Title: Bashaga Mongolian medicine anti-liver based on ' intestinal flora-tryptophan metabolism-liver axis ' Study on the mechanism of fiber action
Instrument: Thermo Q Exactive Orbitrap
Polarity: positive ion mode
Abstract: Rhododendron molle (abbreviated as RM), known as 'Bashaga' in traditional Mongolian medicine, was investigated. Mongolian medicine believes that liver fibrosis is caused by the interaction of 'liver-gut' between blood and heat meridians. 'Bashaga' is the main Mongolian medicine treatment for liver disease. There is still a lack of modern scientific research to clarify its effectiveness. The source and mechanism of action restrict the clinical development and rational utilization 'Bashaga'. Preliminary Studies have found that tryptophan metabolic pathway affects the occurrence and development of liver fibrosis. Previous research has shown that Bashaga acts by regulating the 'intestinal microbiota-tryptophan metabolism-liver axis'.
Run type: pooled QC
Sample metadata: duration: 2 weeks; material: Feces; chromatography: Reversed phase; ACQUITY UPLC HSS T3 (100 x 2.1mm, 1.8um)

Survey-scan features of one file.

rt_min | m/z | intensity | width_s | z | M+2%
10.18 | 248.1495 | 2.1e5 | 13 | - | -
10.21 | 165.9831 | 2.2e6 | 47 | - | -
10.21 | 152.9951 | 2.1e6 | 45 | - | -
10.21 | 158.9863 | 1.8e6 | 45 | - | -
10.21 | 482.3691 | 1.7e6 | 26 | - | -
10.21 | 200.2277 | 1.4e6 | 26 | - | -
10.21 | 179.9857 | 1.4e6 | 58 | - | -
10.21 | 309.2426 | 1.4e6 | 9 | - | -
10.21 | 153.9936 | 1.3e6 | 45 | - | -
10.21 | 284.9110 | 1.2e6 | 45 | - | -
10.21 | 115.9645 | 1.1e6 | 32 | - | -
10.21 | 574.3880 | 1.1e6 | 6 | - | -
10.21 | 128.9510 | 9.7e5 | 49 | - | -
10.21 | 130.5335 | 9.5e5 | 58 | - | -
10.21 | 694.4647 | 8.0e5 | 21 | 2 | -
10.21 | 469.3296 | 7.9e5 | 11 | - | -
10.21 | 111.9848 | 7.9e5 | 47 | - | -
10.21 | 142.9869 | 7.3e5 | 51 | - | -
10.21 | 221.0122 | 6.9e5 | 21 | - | -
10.21 | 352.1783 | 6.6e5 | 8 | - | -
10.21 | 166.9909 | 6.3e5 | 47 | - | -
10.21 | 130.1541 | 6.1e5 | 32 | - | -
10.21 | 167.9822 | 6.1e5 | 36 | - | -
10.21 | 415.3210 | 5.8e5 | 11 | - | -
10.21 | 155.9908 | 5.4e5 | 24 | - | -
10.21 | 576.8647 | 5.3e5 | 8 | - | -
10.21 | 111.9688 | 5.2e5 | 45 | - | -
10.21 | 206.0207 | 5.2e5 | 36 | - | -
10.21 | 130.9667 | 4.9e5 | 36 | - | -
10.21 | 672.4527 | 4.9e5 | 24 | 2 | -
10.21 | 354.9322 | 4.3e5 | 47 | - | -
10.21 | 484.2756 | 4.0e5 | 34 | - | -
10.21 | 211.0106 | 3.9e5 | 49 | - | -
10.21 | 172.9566 | 3.6e5 | 30 | - | -
10.21 | 328.9154 | 3.6e5 | 19 | - | -
10.21 | 529.3409 | 3.3e5 | 24 | - | -
10.21 | 325.9374 | 3.3e5 | 21 | - | -
10.21 | 397.3104 | 3.3e5 | 13 | - | -
10.21 | 719.9603 | 3.3e5 | 13 | - | -
10.21 | 650.4389 | 3.2e5 | 21 | - | -
